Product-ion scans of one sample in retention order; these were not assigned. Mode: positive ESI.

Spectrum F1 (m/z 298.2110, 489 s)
strong (>30%): 124.1139 152.1085
medium (5-30%): 79.0535 83.0880 100.1108 100.1185 107.0830 107.0873 125.0981 135.0792 138.1306 142.1216 153.1046 166.1240 170.1080 171.1447 172.1093 207.0936 210.1977 256.2060 258.1371 258.2806 281.2176
weak (<5%): 78.0485 80.0590 98.1079 125.0464 125.1175 129.0689 146.0668 170.1212 200.1458 216.1771 220.1035 227.1492 280.2179

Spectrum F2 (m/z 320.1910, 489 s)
strong (>30%): 107.0490 134.1001 147.0856 150.0884 164.0582 166.0758 170.0533 228.1845 260.1099 279.1389 279.1755 292.2219 303.1996
medium (5-30%): 93.0633 105.0338 119.0833 122.0708 139.1118 161.1306 163.0404 166.0928 177.1298 195.0623 199.1058 209.0573 209.0928 209.1386 210.1289 220.0894 221.0121 225.1589 239.0911 261.1218 263.1778 279.0843 279.0962

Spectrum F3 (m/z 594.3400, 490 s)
strong (>30%): 594.3469
medium (5-30%): 267.1260 287.2043 293.2055 409.7229 521.7662
weak (<5%): 87.0387 143.1119 221.1112 237.1369 245.1109 341.1660 342.8441 351.1744 353.3105 373.6931 396.3190 407.2225 428.2117 461.3183 474.0348 495.2910 509.2861 515.3510 540.3630 553.2568 554.0236 568.2856 573.6649 580.3062

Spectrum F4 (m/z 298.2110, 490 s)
strong (>30%): 124.1123 125.0968 152.1068 152.1140
medium (5-30%): 55.0531 79.0548 81.0744 83.0868 93.0746 95.0909 97.0987 97.1075 100.1102 107.0853 109.0681 121.1000 125.1145 135.0777 135.0898 138.1271 142.1216 146.0977 153.0953 153.1092 171.1197 171.1409 201.0447 252.0571 252.1999 254.1064 258.1821 258.2758 270.1924 283.2299
weak (<5%): 145.0983 178.1363

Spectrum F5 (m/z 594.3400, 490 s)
strong (>30%): 229.0828 340.1958 374.2519 414.3212 414.3319 447.2932 584.2010 586.2925
medium (5-30%): 142.9373 158.0759 211.0773 245.1196 283.1169 306.8447 315.1963 317.2134 318.9615 327.2285 351.2158 353.0009 370.1852 430.1528 433.6665 435.2671 493.1494 494.8458 502.2454 513.0929 513.3660 533.3599 550.4033 551.1686 559.3598 572.5739 577.3213 592.8012

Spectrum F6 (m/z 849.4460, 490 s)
strong (>30%): 849.4425
medium (5-30%): 179.0811 801.9371 802.4288
weak (<5%): 127.0417 413.4114 417.2601 478.2227 560.7955 637.3391 659.9332 678.2203 695.4048 717.6161 747.4409 759.4665 769.4291 782.9417 786.2090 793.4111 800.4736 804.5358 805.9033 806.9144 807.4680 808.2301 809.9798 810.0242 810.0886 814.3848 814.4111 821.9427 831.3964 840.8527

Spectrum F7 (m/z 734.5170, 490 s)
strong (>30%): 117.0898 175.1330
medium (5-30%): 103.0789 117.0987 215.1537 233.1743 233.1837 234.1826 241.2028 351.2358 369.2546 383.1364 411.1905 416.1942 427.2366 463.3327 507.3378 549.2275 555.2977 562.3150 568.7001 594.2685 599.3357 650.3854 653.0547 670.9675 672.0231 673.2300 675.0740 675.4280 688.3225 701.3563 711.2707 719.3967 724.3802 729.4633

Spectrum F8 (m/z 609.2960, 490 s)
strong (>30%): 186.0918 189.0652 263.1575 308.1608 337.1831 345.6953 346.1049 347.1493 374.2164 421.1020 421.1759 423.2341 478.3591 491.2534 513.3596 525.2930 528.9762 537.1691 552.3912 560.3618 563.2911 580.2991 580.8347 583.7824 587.3397 589.0897 590.9893 591.3218 601.3065

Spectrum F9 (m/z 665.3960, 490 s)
strong (>30%): 213.1161 218.2056 259.1499 271.1389 343.1980 354.1252 354.2578 392.1637 393.1705 394.9411 454.2759 456.2896 481.3545 539.2195 557.8110 559.3538 588.4420 600.1110 625.2664 635.8226 647.4065 661.4056
medium (5-30%): 315.1608 349.1559 391.2110 392.1506 409.2749 460.2279 524.1792 592.0851 617.8767 625.0331 634.7160 657.3760 660.9175

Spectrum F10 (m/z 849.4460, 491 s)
strong (>30%): 849.4453
weak (<5%): 157.0881 271.1401 316.2941 362.0650 368.1605 383.1797 439.0889 442.2371 465.2848 468.2257 485.1980 486.2590 529.7264 548.2585 599.8193 605.3430 635.5842 647.6678 669.6778 682.7008 722.0203 725.9452 735.3464 740.9086 763.0771 806.5358 808.2859 818.9307 820.3723 823.9946 832.1921 841.0349 841.0783 841.3480 844.3348

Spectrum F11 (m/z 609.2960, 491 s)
strong (>30%): 85.0701 103.0785 166.1016 232.2045 287.1063 343.1369 351.1960 398.7307 407.7027 409.0460 436.2611 443.8004 498.7740 509.2919 513.2729 550.0921 587.8443 591.8314 592.3229 593.2748 600.3189 601.2215
medium (5-30%): 135.1169 173.0781 240.1310 266.2086 349.1748 432.7103 441.2538 463.2671

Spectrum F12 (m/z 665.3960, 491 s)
strong (>30%): 133.0845 221.1380 231.0531 239.1455 242.1996 299.1924 304.1841 312.2982 338.1769 347.2303 379.2658 385.2843 387.1711 392.2467 418.7541 438.2244 444.2470 475.2532 476.7369 492.2597 499.2810 503.7529 521.3102 541.3718 545.2841 603.8232 606.3017 608.0135 625.3875 630.3693 647.3455

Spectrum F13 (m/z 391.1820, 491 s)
strong (>30%): 95.0911 98.0815 145.0991 149.0184 150.0918 153.0388 163.0704 192.0792 192.9807 202.1793 221.0977 223.1024 224.1020 227.2082 231.1019 235.1364 240.7941 241.1990 243.1322 249.1173 250.1685 261.0998 268.1329 271.1322 282.1732 290.8519 291.1252 309.1461 333.1941 334.1655 351.0949 355.2195 355.2580 374.1687 374.2310 383.2505

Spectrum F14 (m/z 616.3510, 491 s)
strong (>30%): 91.0565 133.0954 144.0763 174.0264 195.1377 231.1845 233.0774 295.1350 314.2235 315.2256 344.1091 367.2076 401.2195 434.7370 439.1352 447.1369 456.6757 471.7261 483.2363 495.8047 516.3152 533.7978 555.6271 558.1562 571.3195 587.3066 594.1719 599.3426 600.1829 602.8495 611.3626

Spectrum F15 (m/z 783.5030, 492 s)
strong (>30%): 783.5072
weak (<5%): 166.0883 294.0528 315.1454 321.6986 392.7648 411.1508 425.2636 460.2014 490.2905 529.2881 543.2634 548.2434 610.3080 622.3564 623.2977 636.8391 637.7913 640.7684 648.1785 661.2189 675.8444 686.3893 705.9679 707.8290 716.3185 730.6461 750.6522 752.7660 754.8636 760.0561 765.3475 773.5826 774.9200

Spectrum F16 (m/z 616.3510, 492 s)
strong (>30%): 89.0648 130.0548 260.1306 302.2072 337.2388 346.3072 361.2042 365.3349 411.2096 464.2350 519.7675 521.6163 535.8096 569.3743 600.2704
medium (5-30%): 117.0863 133.0786 190.1678 229.1668 255.1687 255.2388 271.0567 303.1523 329.1688 338.2343 351.6750 384.0942 447.7463 450.1731 461.2457 525.1758 573.3969 576.2407 576.3200 599.3626

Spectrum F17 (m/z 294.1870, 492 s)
strong (>30%): 79.0566 91.0564 95.0851 105.0099 107.0783 107.0867 167.1529 171.1058 171.1243 192.1534 210.1223 217.0395 236.1414 244.1250 262.1568 264.1816 276.1785 278.1846
medium (5-30%): 83.0850 94.0804 97.0628 125.0609 133.1069 137.0630 151.0181 155.0368 179.1022 195.0722 211.1227 212.1145 234.1563 237.0707 245.1232 265.1031 277.0143 289.7204

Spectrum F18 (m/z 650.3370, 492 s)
strong (>30%): 120.0938 165.1285 383.3058 421.2149 422.2383 423.1922 519.9394 523.0027 523.2756 567.3057
medium (5-30%): 89.0565 183.0376 301.1648 304.1451 311.1276 315.1375 380.1853 409.2194 411.2432 445.2238 458.0948 459.2771 461.1050 462.7569 479.2560 489.3168 493.8951 520.2137 534.9660 541.2320 550.2562 564.8977 621.3156 632.2458 634.3391

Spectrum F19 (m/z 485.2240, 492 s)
strong (>30%): 133.0707 172.1454 194.1627 201.0982 208.1036 230.8676 235.1122 245.1613 261.1691 308.1599 309.1510 323.2028 323.8270 339.2795 358.1401 363.1504 367.8200 371.1729 374.2509 386.8457 403.3299 427.2379 467.2899 467.3068
medium (5-30%): 167.8553 193.0485 209.0247 210.1467 243.1152 323.2466 328.2317 373.1965 387.3920 410.2187 445.2043

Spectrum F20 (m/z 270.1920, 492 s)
strong (>30%): 163.1429 170.0994 180.0849 198.1290 199.1329 201.0948 212.1410 227.1715 252.1752 252.1843 253.1776
medium (5-30%): 117.0891 133.0329 133.1013 143.0891 145.1009 164.1166 167.0822 169.0955 173.0955 180.1009 184.1115 184.1183 185.1270 198.1452 198.8427 211.1403 213.0859 214.1511 223.1459 224.1423 228.1560 241.1873 242.0899 255.1102 256.1497

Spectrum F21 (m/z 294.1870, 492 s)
strong (>30%): 91.0495 91.0571 93.0676 97.1002 99.0414 100.1164 105.0693 121.0922 122.0653 141.1389 146.0116 167.0026 196.1219 210.1190 211.1431 217.1030 220.1285 224.1499 227.1069 227.1445 234.1488 236.1465 251.1754 253.0827 265.1394 265.1889 279.2114
medium (5-30%): 131.0791 139.0796 147.1598 159.1096 171.9143 189.1670 194.1640 253.2023 277.1853

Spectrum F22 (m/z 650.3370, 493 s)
strong (>30%): 133.0860 183.0643 185.0688 202.0957 229.1827 239.0995 313.1557 323.2281 325.0847 325.1242 344.1424 358.1668 359.0858 376.2150 390.6871 433.2986 444.0241 459.2110 468.0352 488.2207 511.2985 514.3257 517.2604 532.2620 546.3123 551.7928 553.3138 558.2925 590.3137 615.3915 616.3818 616.8739 622.8831 633.2000 641.4983 645.6539

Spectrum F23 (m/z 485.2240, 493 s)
strong (>30%): 135.0750 172.0999 177.1586 187.1179 201.1691 215.9989 227.0694 229.1200 233.0843 257.1652 259.2257 263.1985 279.1412 284.2035 306.6749 322.6962 343.2855 355.2454 361.8548 380.9437 383.1858 387.6924 403.0973 403.2625 409.2793 428.9808 442.2968 445.2171 485.2249
medium (5-30%): 170.0017 179.1453 208.1250 265.1181 322.2486 331.2473 363.1060

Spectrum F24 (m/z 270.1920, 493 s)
strong (>30%): 156.0969 185.1260 198.1302 201.0939 252.1705
medium (5-30%): 77.0467 92.0612 95.0921 100.0491 116.1116 140.0755 157.0990 159.1188 165.1283 171.0123 181.0896 185.0911 188.9555 197.1262 198.1198 201.1140 213.1311 213.1521 214.1555 215.1626 223.1443 228.1668 237.1542 238.1593 239.0760 243.1713 253.1078 253.1810 254.1669 255.1823 265.0738

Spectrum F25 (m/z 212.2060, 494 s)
strong (>30%): 58.0630 58.0668 67.0550 72.0863 79.0548 88.9521 88.9593 93.0566 109.0567 110.9716 129.0765 131.0811 142.0828 156.0997 172.0831 180.0776 182.1069 185.1336
medium (5-30%): 79.0440 115.9636 119.0597 145.0753 195.1436 196.1108

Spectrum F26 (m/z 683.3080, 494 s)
strong (>30%): 133.0906 145.0658 149.0302 209.1244 263.1182 323.2469 323.2590 337.1138 341.2283 367.1802 371.1895 387.1493 407.2609 411.1905 411.9358 412.2120 420.2211 459.2852 480.2682 525.7045 541.2296 579.0797 615.2830 618.3344 620.2830 621.2789 661.8188 666.3347 666.4827 671.3792 675.8398

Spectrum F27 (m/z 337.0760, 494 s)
strong (>30%): 93.0699 125.0981 149.0547 199.9482 210.2274 211.1421 212.0693 219.1384 221.1172 221.1520 240.1758 249.1595 251.0979 251.1120 255.1641 261.1372 263.1828 275.1421 317.1920
medium (5-30%): 112.9956 129.0534 133.1010 150.0417 163.0743 163.1127 172.1135 174.1062 177.1196 209.9534 247.1637 268.2069 297.1396 319.2211 319.2412 319.2648 320.2593

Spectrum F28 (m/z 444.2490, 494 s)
strong (>30%): 398.2706
medium (5-30%): 121.1022 123.1172 124.0418 126.0531 126.0613 133.1033 137.1349 142.0470 142.0542 149.1323 173.1436 207.0638 244.1327 252.1448 290.1809 302.1761 316.1999 328.1865 345.1052 345.2684 380.2632 381.2867 382.2749 399.2575 399.2786 426.2647 427.2702
weak (<5%): 91.0578 119.0880 195.0784 253.1616 257.2183 317.1968 380.2452 426.3330

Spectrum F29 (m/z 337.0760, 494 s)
strong (>30%): 84.0766 93.0359 94.0387 95.0837 105.0715 127.0457 135.1028 141.1341 149.0574 151.0589 165.1591 166.0343 193.0811 193.1187 199.0311 205.1650 207.8393 215.0689 217.1366 221.1500 221.1630 224.1422 235.1427 246.2040 247.1809 249.1467 256.1370 261.1602 263.1661 266.1118 268.1446 281.0699 305.2108 306.0745 319.1821 319.2318

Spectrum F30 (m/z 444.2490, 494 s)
strong (>30%): 126.0551 142.0565 328.1934 362.1652 398.2660 398.2807
medium (5-30%): 109.1004 124.0463 126.0680 128.1154 129.8808 143.0544 144.0654 149.1339 150.1394 155.0867 173.1375 185.1301 260.1293 261.1564 268.2090 278.1766 290.1728 315.1902 316.1849 324.3002 340.1552 356.2341 357.2103 382.2913 385.1950 399.2769 404.6819 408.2573 426.2635 426.2846

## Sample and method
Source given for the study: cover crops
Preparation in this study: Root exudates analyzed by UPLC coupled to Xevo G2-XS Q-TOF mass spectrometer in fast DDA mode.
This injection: material: root exudate
Dataset: CoverCrop RootExudates LCMS/MS DDA
Accession: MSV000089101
